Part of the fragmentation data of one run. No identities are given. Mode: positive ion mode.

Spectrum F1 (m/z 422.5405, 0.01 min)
131.0022	1000
149.0125	885
167.0237	458
98.9758	159
112.9923	142
415.9701	95
393.9735	81
150.0154	74
413.9779	73
132.0057	71

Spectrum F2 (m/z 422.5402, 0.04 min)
149.0134	1000
131.0022	759
167.0258	530
98.9772	121
112.9918	108
223.0490	103
393.9724	99
413.9692	88
125.9917	80
333.9543	79
289.9487	74
116.9847	73

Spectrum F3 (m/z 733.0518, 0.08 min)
622.0286	1000
644.0140	878
149.0124	650
377.0182	440
131.0011	236
623.0263	193
386.0197	161
167.0223	151
397.0303	110
602.0262	105
621.9608	105

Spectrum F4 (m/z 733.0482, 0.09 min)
622.0302	1000
644.0117	489
149.0139	463
167.0226	396
131.0029	283
377.0178	280
397.0334	108
602.0212	108
623.0433	108
386.0249	99

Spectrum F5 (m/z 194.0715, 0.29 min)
119.0196	1000
157.0350	685
101.0095	625
161.0305	504
175.0466	381
143.0200	366
145.0342	354
137.0297	323
131.0194	298
133.0351	292
139.0238	228
113.0086	203
163.0459	186
115.0248	162
149.0298	159
103.0302	154
127.0241	150
121.0188	143
162.0314	128
120.0214	122
121.0374	117
158.0370	112
97.0176	111
96.0245	107
102.0112	104
187.0480	101
176.0477	100
111.0036	97

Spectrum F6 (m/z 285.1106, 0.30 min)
194.0718	1000
223.0667	266
185.0659	182
195.0722	167
148.0484	165
133.0428	138
163.0526	129
139.0420	125
241.0761	118
202.0604	109
157.0368	108
205.0562	103
142.0472	99
175.0458	97
161.0304	89
157.0525	86
124.0368	81
130.0432	69
119.0186	65
154.0490	63
126.0348	61
121.0416	60
143.0198	58
187.0463	52
129.0318	52
224.0695	49
140.0485	46
149.0534	45

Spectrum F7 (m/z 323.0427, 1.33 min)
164.9846	1000
148.9906	266
261.0412	206
205.0149	137
146.9756	116
120.0807	104
187.0057	102
166.0847	101
229.0167	92
116.9627	86
177.0193	82
154.9809	80
131.0017	78
165.9869	77
163.0374	76
206.9898	71
150.9709	66
161.0225	65
134.9746	63
203.0361	63
246.9868	55
162.9890	52
172.0332	51
174.9829	51
230.0251	51
225.1664	45
270.1894	43
177.0488	43

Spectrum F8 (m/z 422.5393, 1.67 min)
131.0022	1000
167.0228	628
149.0129	604
107.0504	330
206.1173	256
225.1576	226
180.0675	191
186.1103	150
221.0321	147
98.9757	138
120.0781	138
267.1322	132
277.0587	125
393.9672	118
112.9951	117
119.0014	117
173.1017	117
157.0809	114

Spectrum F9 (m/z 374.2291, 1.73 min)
86.0977	1000
199.1814	513
261.1468	107
148.0602	102
200.1815	81
130.0542	72
129.0999	54
131.0025	46

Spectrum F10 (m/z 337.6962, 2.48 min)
147.0445	1000
119.0491	226
148.0488	106
253.1659	102
244.1194	54
86.0973	46
120.0813	38
130.0503	32
300.1432	31
84.0451	29
254.1709	27
270.1918	26
164.1070	26
91.0547	26
225.1705	25
185.1030	25
120.0531	23
211.1451	21
177.0550	20
262.1325	20
145.0282	19
112.0871	18
238.1435	17
102.0550	17
226.1066	16
128.1083	15
149.0118	15
129.1031	13

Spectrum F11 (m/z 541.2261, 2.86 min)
541.2266	1000
335.0959	23
147.1154	20
309.0515	20
207.1390	19
329.1125	16
291.0394	16
249.0270	15
288.1046	13
231.0181	13
123.0811	12
409.1870	12
189.0078	11
488.2056	10
279.0993	10
455.1590	10
173.1313	10
149.0984	10
262.1319	9
267.0372	9
86.0981	8
163.0408	8
336.1002	8
455.1237	8
329.1547	8
169.1336	8
213.0536	8
95.0861	7

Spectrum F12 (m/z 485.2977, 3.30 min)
273.1449	1000
483.1829	805
176.0923	276
192.0831	240
328.1655	214
255.1013	162
185.1652	153
183.0793	150
191.1443	146
274.1479	130
70.0661	120
86.0976	108
174.0742	102
328.6687	99
158.0813	96
365.1486	89
268.1440	62
158.9981	54
247.1408	49
213.1581	46
366.1531	39
173.1318	39
72.0810	39
199.1069	35
127.0391	32
177.0956	32
183.1501	31
255.1335	31

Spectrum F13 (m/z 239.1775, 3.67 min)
221.1066	1000
193.0760	925
203.0947	741
175.0639	704
207.0900	504
120.0621	421
111.0575	351
157.0549	335
189.0812	295
185.0846	288
129.0683	256
219.0916	254
161.0491	235
184.1234	173
143.0387	169
69.0714	125
237.1005	119
211.0863	113
222.1099	113
102.0526	110
135.0671	101
201.0794	100
171.0705	91
126.0626	87
175.1176	76
147.0341	74
159.0323	73
167.0742	60

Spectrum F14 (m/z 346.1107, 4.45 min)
124.0875	1000
204.0446	523
214.0873	440
213.0785	437
123.0801	204
105.0572	152
186.0319	130
215.0897	108
149.0128	85
213.1158	85
95.0600	84
228.1009	83
278.0484	83
212.0730	73
170.0260	71
279.0931	68
245.0648	66
278.0800	57
228.0641	56
122.0674	52
96.0681	52
230.0796	48
106.0632	48
131.0018	47
156.0104	46
103.0420	45
125.0878	44
227.0935	44

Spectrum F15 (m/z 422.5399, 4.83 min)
149.0127	1000
131.0023	790
167.0224	449
415.9735	137
223.0480	119
134.9961	107
331.9562	94
153.0068	90
393.9688	88
289.9448	86
239.0468	80

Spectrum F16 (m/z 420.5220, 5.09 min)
149.0125	1000
131.0017	629
167.0247	469
223.0469	155
98.9757	154
173.0142	125
134.9942	116
393.9686	112
112.9909	107
119.0030	105

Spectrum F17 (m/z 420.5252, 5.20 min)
149.0120	1000
131.0030	652
167.0222	559
112.9915	148
239.0452	130
393.9740	103
223.0543	98

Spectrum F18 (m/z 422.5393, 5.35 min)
149.0122	1000
131.0021	832
167.0238	484
98.9765	203
393.9669	140
415.9712	113
185.0311	86
239.0456	85
260.0077	81
297.9848	81
307.9886	80

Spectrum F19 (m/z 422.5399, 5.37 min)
149.0131	1000
131.0008	497
167.0236	290
393.9695	128
351.9604	85
331.9531	82
223.0477	74
112.9935	63
98.9745	58
116.9875	58

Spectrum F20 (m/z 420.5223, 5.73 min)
149.0121	1000
131.0022	842
167.0238	481
223.0496	196
112.9908	145
151.0096	136

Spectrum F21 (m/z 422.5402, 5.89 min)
149.0134	1000
131.0016	667
167.0231	559
112.9913	160
331.9542	147
413.9850	104
415.9788	95
116.9860	92
98.9744	81

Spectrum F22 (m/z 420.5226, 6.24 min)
131.0013	1000
149.0121	884
167.0236	582
112.9916	260
223.0514	155
413.9774	151
239.0437	146
168.0273	140

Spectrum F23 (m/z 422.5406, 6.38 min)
149.0125	1000
131.0025	572
167.0235	469
415.9740	120
112.9918	118
98.9771	97

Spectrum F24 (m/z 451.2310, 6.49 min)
451.2318	1000
149.0158	60
377.5276	53

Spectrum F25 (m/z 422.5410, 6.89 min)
131.0030	1000
149.0124	980
167.0232	401
98.9767	276
116.9867	224
112.9913	203
331.9547	183
223.0490	160
134.9956	158

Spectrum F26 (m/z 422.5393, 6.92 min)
131.0016	1000
149.0119	877
167.0220	533
98.9759	169
223.0527	154
169.0169	145
239.0497	132
377.0204	127
112.9909	123
205.0389	109
415.9799	109

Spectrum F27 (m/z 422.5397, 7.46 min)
149.0130	1000
131.0044	435
167.0204	337
393.9792	151

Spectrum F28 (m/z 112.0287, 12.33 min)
99.9475	1000
72.9376	653
90.9482	602
93.0212	383
108.9593	369
101.9492	364
88.0056	307
59.9341	273
100.9460	267
56.9678	260
57.9377	237
98.0090	229
96.0061	222
97.0103	214
87.0059	157

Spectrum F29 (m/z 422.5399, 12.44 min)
131.0026	1000
149.0127	809
167.0241	523
112.9926	241
247.9046	199
271.9281	171
252.9098	159
164.9868	142
116.9882	127
265.9153	127
245.9089	123
393.9701	100
264.9084	99
134.9946	96
215.9052	90
189.8788	88
206.9987	87
223.8770	87
267.8912	83

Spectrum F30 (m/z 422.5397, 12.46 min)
131.0016	1000
149.0139	899
167.0213	293
252.9106	240
393.9745	208
247.9061	201
164.9855	171
112.9917	161
265.9163	144
226.8915	137
292.9351	128
206.9039	118
243.9029	117
250.9188	117
151.0082	116
327.9301	115
253.9269	113
266.9254	108
241.8841	107
329.9695	107
272.9152	105
168.9752	94
235.9013	94

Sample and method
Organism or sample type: Malus domestica
Acquired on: maXis
Material: apple cider
Strain: Ribston Pippin
